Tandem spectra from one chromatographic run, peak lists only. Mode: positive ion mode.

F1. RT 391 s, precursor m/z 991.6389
526.3131/6
508.3029/4
468.3371/4
467.3301/29
466.3265/100
449.3210/5
448.3176/11
421.2702/7
342.3061/6
341.3009/21
312.3230/14
295.3205/4
294.3139/21
155.0094/7

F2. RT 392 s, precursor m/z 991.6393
526.3116/6
468.3242/6
467.3296/27
466.3264/100
466.2313/5
448.3141/14
421.2688/7
342.3055/5
341.3039/21
313.3221/4
312.3254/19
295.3125/5
294.3150/21
155.0082/7

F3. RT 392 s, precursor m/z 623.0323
623.0309/100
558.0187/28
541.0112/10
540.0049/82
478.9753/7
477.9891/41
475.9931/22
455.9848/28
415.9740/22
413.9746/16
393.9731/27
351.9608/7
331.9507/14
184.0736/19

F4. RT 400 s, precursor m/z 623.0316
623.0318/100
558.0175/24
540.9990/11
540.0065/83
477.9894/35
475.9928/20
455.9834/19
415.9709/12
413.9765/13
393.9749/22
341.3033/8
331.9554/10
283.0145/13
184.0731/10

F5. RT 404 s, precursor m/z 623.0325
623.0277/87
558.0167/27
541.0050/18
540.0032/100
477.9873/41
475.9940/23
455.9852/22
415.9692/14
413.9763/17
393.9687/26
351.9626/10
331.9559/11
289.9452/12
184.0715/16

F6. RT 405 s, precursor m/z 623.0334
623.0333/100
558.0132/32
541.0048/16
540.0085/77
539.9227/14
478.9932/10
477.9919/41
475.9926/28
455.9893/16
415.9702/12
413.9744/12
393.9738/22
331.9516/15
184.0727/14

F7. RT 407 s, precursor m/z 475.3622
413.2177/2
365.3298/2
364.3283/11
360.3022/2
338.3037/2
337.3011/25
336.2991/100
336.1838/2
184.0738/20
126.0668/3
96.0843/5

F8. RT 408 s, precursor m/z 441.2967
441.2975/100
439.3250/5
439.2908/10
423.7934/4
408.3484/12
257.0865/4
252.2742/4
184.0715/26
137.0441/9
135.1148/4
124.0920/6
114.0659/5
109.0797/4
104.1089/5

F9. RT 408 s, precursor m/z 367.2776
367.2811/39
365.3328/100
365.2172/6
364.3243/18
322.3513/5
305.2108/5
250.2321/5
185.1280/6
185.0739/6
171.1301/5
161.1264/5
145.1017/5
141.0634/6
139.0739/14

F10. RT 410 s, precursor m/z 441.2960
441.2919/68
439.3220/19
408.3459/32
406.3676/22
337.1904/28
321.1961/18
266.2804/25
261.1811/20
239.1409/20
184.0733/100
168.9334/21
149.0913/26
114.0616/28
105.0671/31

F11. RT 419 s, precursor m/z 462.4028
462.4019/34
444.3832/3
432.3741/7
431.3813/26
430.3781/100
430.2745/4
365.3226/7
364.3238/22
350.3146/10
292.3013/6
210.1603/14
208.1473/9
208.1030/4
184.0729/21

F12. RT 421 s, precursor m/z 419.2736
419.2762/61
417.3338/9
416.3282/9
320.1892/25
319.1892/100
318.1766/84
318.1232/11
265.1750/40
223.1321/28
184.0729/35
177.0946/10
147.0419/59
125.0017/15
109.0998/16

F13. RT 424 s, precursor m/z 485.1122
485.1103/100
456.3902/31
451.3534/25
450.3414/35
301.0600/32
300.0601/19
299.0587/19
227.0377/33
226.0428/15
225.0594/27
225.0421/27
223.0659/16
184.0704/15
147.0775/20

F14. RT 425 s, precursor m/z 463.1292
431.3780/28
430.3776/81
301.0562/11
300.0623/24
299.0612/86
285.0051/13
283.0311/13
281.0486/10
226.0424/16
225.0419/100
223.0639/52
210.1606/10
184.0727/11
167.0556/11

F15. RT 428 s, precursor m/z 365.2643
365.2657/100
363.3111/49
363.2946/49
363.2330/26
317.2462/33
294.3166/21
263.1967/28
227.0651/19
193.1160/32
184.0718/24
139.0773/38
126.0687/25
125.0063/31
116.0687/20

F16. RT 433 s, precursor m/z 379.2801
379.2835/100
377.3007/4
364.3142/5
348.3012/8
185.0732/4
184.0736/18
175.1509/3
149.1347/4
139.0674/3
135.1147/3
124.9986/6
121.1011/4
115.0734/4
114.0706/5

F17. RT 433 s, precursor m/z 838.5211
838.5235/24
781.4503/4
780.4516/17
779.4474/33
777.4505/2
657.4640/10
656.4575/36
655.4541/100
654.4724/3
653.4456/6
373.1992/3
317.1753/2
185.0763/3
184.0735/53

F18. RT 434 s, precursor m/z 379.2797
379.2777/100
348.2970/7
348.2660/3
333.1435/2
249.1629/4
210.1211/2
184.0751/12
184.0382/2
163.0402/3
124.9888/3
114.0640/5
111.0432/4
109.0921/5
95.0898/2

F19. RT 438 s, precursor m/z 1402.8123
978.6515/4
816.5749/5
654.5279/6
510.4911/8
493.4790/9
492.4799/27
409.1641/4
408.1688/15
407.1636/78
366.1377/6
205.0873/8
204.0867/100
186.0769/9
126.0550/4

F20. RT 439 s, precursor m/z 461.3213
461.3186/40
459.3763/11
458.3621/20
430.3831/13
414.3836/9
402.2729/9
401.2653/35
369.2376/19
342.2105/22
341.2963/13
341.2079/100
201.0860/12
184.0743/18
124.9973/11

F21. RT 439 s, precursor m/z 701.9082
492.4745/20
375.2269/21
373.2074/18
349.2139/21
282.2764/9
265.2726/14
264.2660/46
205.0872/12
204.0874/100
186.0761/50
184.0718/67
144.0637/20
138.0528/17
126.0548/20

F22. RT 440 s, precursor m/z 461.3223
461.3211/41
459.3746/11
458.3755/16
430.3806/26
401.2633/47
369.2398/23
359.2215/12
342.2078/25
341.3043/42
341.2054/100
319.2176/15
195.0042/12
184.0685/25
137.0437/12

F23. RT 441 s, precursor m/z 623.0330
623.0285/98
558.0153/40
541.0057/13
540.0031/100
539.9234/10
478.9854/9
477.9848/41
475.9944/27
455.9913/18
415.9710/21
413.9651/17
393.9683/31
331.9563/15
289.9423/9

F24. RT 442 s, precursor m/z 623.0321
623.0341/84
558.0126/38
541.0087/15
540.0058/100
477.9889/42
475.9921/20
457.9848/9
455.9893/23
415.9733/11
413.9733/15
393.9670/23
331.9518/16
309.9521/6
269.9369/9

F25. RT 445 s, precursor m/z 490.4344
490.4305/40
460.4173/5
459.4103/37
458.4077/100
456.3966/6
430.4097/4
430.3826/3
378.3448/11
364.3120/4
336.2997/5
220.1313/3
210.1622/4
208.1011/4
184.0729/18

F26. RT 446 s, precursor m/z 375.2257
375.2254/100
373.2959/6
373.2302/10
210.0442/6
191.1233/6
187.1434/6
186.1449/6
183.1183/6
159.1141/6
146.0994/5
114.0650/6

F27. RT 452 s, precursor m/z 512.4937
512.4963/32
480.3755/4
479.3845/9
478.3830/17
378.3253/5
378.2993/4
375.2318/7
284.2670/14
283.2610/85
274.2690/17
257.2666/16
256.2645/100
184.0771/13
144.1003/5

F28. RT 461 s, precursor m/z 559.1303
559.1303/100
504.3059/9
379.3036/4
357.0642/4
301.0560/8
299.0468/4
253.1971/4
250.1075/5
227.0363/5
225.0442/9
223.0603/7
222.0791/3
184.0687/6
159.1150/3

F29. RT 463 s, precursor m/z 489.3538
489.3523/40
430.3010/7
429.2967/28
388.2512/2
387.2500/8
386.2439/4
371.2361/3
370.2403/19
369.2375/100
369.1320/2
348.2669/2
347.2579/7
229.1131/4
216.1117/3

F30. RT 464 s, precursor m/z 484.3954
481.3228/20
408.3242/19
407.3163/61
350.2752/13
349.2712/38
348.2599/24
347.2573/99
337.2689/34
264.2029/22
263.1998/100
217.1413/36
184.0723/14
153.1273/43
135.1151/37

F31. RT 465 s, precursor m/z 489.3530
489.3548/23
430.3059/6
429.2943/19
388.2502/4
387.2603/5
387.2342/4
386.2464/7
371.2408/4
370.2396/18
369.2384/100
347.2516/8
229.1200/5
184.0737/5
125.0020/2

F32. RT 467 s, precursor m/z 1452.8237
1452.8274/100
809.5020/4
784.5938/3
783.5382/3
782.5771/3
705.1852/4
698.5233/3
544.5031/4
408.1868/4
407.1523/11
220.0811/3
204.0823/15
186.0743/6
184.0726/7

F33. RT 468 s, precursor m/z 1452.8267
1452.8342/100
853.6578/7
837.6989/7
793.5063/5
742.5316/9
706.5508/8
683.4946/7
544.5015/14
408.1656/10
407.1642/31
407.1328/21
205.0903/6
204.0904/33
184.0737/6

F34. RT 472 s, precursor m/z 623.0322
623.0352/100
621.0999/10
558.0176/29
541.0032/14
540.0056/87
477.9916/39
475.9930/24
455.9861/23
415.9614/11
413.9766/16
393.9697/21
351.9559/10
331.9513/17
289.9370/13

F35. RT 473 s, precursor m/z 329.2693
327.1511/4
265.2653/10
264.2664/52
250.2608/4
228.2273/6
228.0715/3
219.1435/3
215.0739/3
186.0751/3
185.0850/6
184.0717/100
144.0892/4
139.9931/4
125.0010/13

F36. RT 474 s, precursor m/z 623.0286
623.0317/87
621.0914/14
620.0839/10
558.0133/37
541.0003/11
540.0060/100
477.9878/39
475.9915/29
455.9888/24
415.9686/17
393.9695/24
331.9482/12
289.9411/10
184.0714/10

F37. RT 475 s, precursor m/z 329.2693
265.2712/14
264.2674/63
264.2079/5
264.1682/2
236.2348/3
228.2323/4
185.0750/8
184.0735/100
124.9960/8

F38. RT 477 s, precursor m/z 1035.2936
700.5358/2
699.5353/10
698.5283/43
698.4106/4
697.5225/100
640.4512/2
639.4549/8
638.4472/22
515.4634/2
514.4505/4
184.0717/5

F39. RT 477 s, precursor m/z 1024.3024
699.5221/6
698.5286/26
697.5261/43
697.3969/4
677.5580/2
676.5485/9
675.5378/23
639.4471/4
638.4547/11
514.4531/2
185.0759/5
184.0732/100

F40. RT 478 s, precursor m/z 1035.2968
837.5188/2
699.5321/9
698.5311/41
697.5263/100
697.3687/4
639.4531/13
638.4502/17
515.4631/2
515.4113/2
514.4754/2
514.4349/2
184.0735/9

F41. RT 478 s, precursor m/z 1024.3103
699.5083/3
698.5331/24
697.5260/58
697.3747/2
677.5536/3
676.5407/10
676.4965/2
675.5460/18
639.4526/5
638.4562/14
464.3060/2
185.0835/6
184.0731/100

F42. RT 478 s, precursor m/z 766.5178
709.4849/7
698.5331/25
697.5219/48
640.4442/8
639.4601/34
639.4021/12
638.4561/100
585.4848/10
515.4631/32
514.4590/91
493.4783/8
185.0739/27
184.0741/88
146.9831/33

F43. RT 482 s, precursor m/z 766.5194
764.4585/4
699.5396/6
698.5319/20
697.5253/39
640.4495/7
639.4631/28
638.4575/51
515.4660/26
514.4594/71
367.3244/7
186.0751/8
185.0753/18
184.0732/100
146.9813/29

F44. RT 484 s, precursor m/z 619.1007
619.0986/100
558.0151/29
557.9531/15
540.0037/93
539.9203/16
477.9952/22
477.9770/18
475.9879/22
455.9863/23
415.9755/18
393.9702/33
380.3232/14
348.3047/14
331.9463/16

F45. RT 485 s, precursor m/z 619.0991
619.0966/100
617.4376/9
558.0073/15
540.0058/57
477.9826/29
475.9949/13
455.9968/8
415.9772/13
413.9859/7
393.9634/15
380.3249/18
348.2990/8
331.9562/8
184.0711/7

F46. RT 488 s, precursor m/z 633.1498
633.1499/100
361.0297/1
358.0643/1
357.0658/3
356.0618/1
355.0706/3
301.0596/3
300.0646/2
299.0572/1
287.0084/2
285.0057/2
225.0450/2
224.0709/1
223.0623/2

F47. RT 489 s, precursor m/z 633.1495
633.1509/100
366.3124/2
361.0231/2
357.0595/4
356.0685/2
355.0694/2
301.0580/3
299.0560/2
227.0383/2
226.9489/2
225.0482/4
224.0615/4
223.0655/4
167.0583/2

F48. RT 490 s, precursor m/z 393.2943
393.2926/15
390.2789/3
264.2639/4
261.2137/3
236.2391/9
184.0720/37
167.0326/3
151.0295/4
150.0237/9
149.0233/100
124.9999/3
121.0188/4
105.0696/3
95.0880/3

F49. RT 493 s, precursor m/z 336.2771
303.2956/3
265.2716/13
264.2654/50
185.0762/9
184.0731/100
183.9918/2
134.9917/3
124.9998/12
111.0778/3
97.1031/2
95.0824/2

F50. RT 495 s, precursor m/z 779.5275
777.5660/10
723.5132/10
712.5363/12
711.5375/25
653.4625/19
652.4684/54
599.4981/17
577.5276/6
530.4886/7
529.4708/14
528.4711/44
185.0800/12
184.0732/100
146.9817/41

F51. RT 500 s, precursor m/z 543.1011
543.0971/100
540.5369/3
526.4697/3
311.2987/2
301.0643/3
300.2832/3
284.3035/2
283.2793/2
282.2809/8
264.2671/5
256.2589/3
225.0649/3
200.9490/4
184.0727/7

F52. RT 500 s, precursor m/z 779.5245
723.4924/10
712.5496/10
711.5439/32
711.4338/5
654.4526/4
653.4672/12
652.4598/37
599.4973/11
577.5223/7
529.4760/14
528.4744/37
184.0724/100
164.9915/5
146.9800/30

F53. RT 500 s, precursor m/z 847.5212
844.1410/4
712.5125/5
711.5396/15
663.5900/4
663.4943/4
662.5814/4
653.4844/9
652.4743/14
529.4778/6
528.4736/14
185.0728/5
184.0732/100
184.0213/3
146.9824/8

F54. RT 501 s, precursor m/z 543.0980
543.1016/100
540.5403/5
540.4485/4
526.4957/5
312.2973/6
301.0446/4
300.2768/5
299.0517/4
282.2798/15
264.2664/12
256.2552/5
252.2728/4
200.9516/10
184.0756/10

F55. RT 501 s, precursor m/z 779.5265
723.4842/7
712.5479/8
711.5408/23
708.5499/5
653.4755/15
653.4206/6
652.4644/36
600.4774/5
599.5031/13
577.5173/11
529.4795/10
528.4702/37
184.0739/100
146.9808/31

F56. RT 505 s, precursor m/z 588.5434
588.5373/100
586.5627/6
586.5139/13
571.5285/7
570.5445/11
570.5023/9
558.5237/12
557.5203/41
556.5151/93
556.4202/6
554.4973/9
350.3144/15
337.3033/13
336.2966/31

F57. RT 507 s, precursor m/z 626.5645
626.5634/71
624.4889/8
624.0261/9
623.0391/28
622.9811/12
595.5428/27
595.4539/6
594.5317/100
594.4463/8
477.0004/6
350.3193/10
336.3026/7
226.9526/10
184.0695/7

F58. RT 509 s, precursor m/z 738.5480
738.5507/100
683.4827/1
682.4856/3
602.3264/1
598.4836/3
597.4941/4
559.4967/1
558.4911/6
484.3278/1
185.0779/3
184.0729/46
184.0134/2
146.9809/1
104.1072/1

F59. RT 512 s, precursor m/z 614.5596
614.5674/100
596.5549/5
584.5392/13
583.5341/31
583.4409/4
582.5370/77
582.3987/5
580.5242/7
362.3130/5
350.3098/9
337.3032/5
336.3022/17
226.9522/6
135.1212/5

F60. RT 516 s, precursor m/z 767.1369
767.1358/100
697.5281/4
652.4717/3
638.4454/3
623.5088/3
565.5034/2
528.4821/2
514.4658/3
356.0730/3
355.0761/3
226.9508/7
185.0697/2
184.0722/21
146.9799/3

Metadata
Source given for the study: animalia
Instrument: maXis
Preparation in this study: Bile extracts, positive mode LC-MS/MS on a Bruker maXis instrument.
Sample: material: bile; method: positive mode LC-MS/MS, maXis
Study: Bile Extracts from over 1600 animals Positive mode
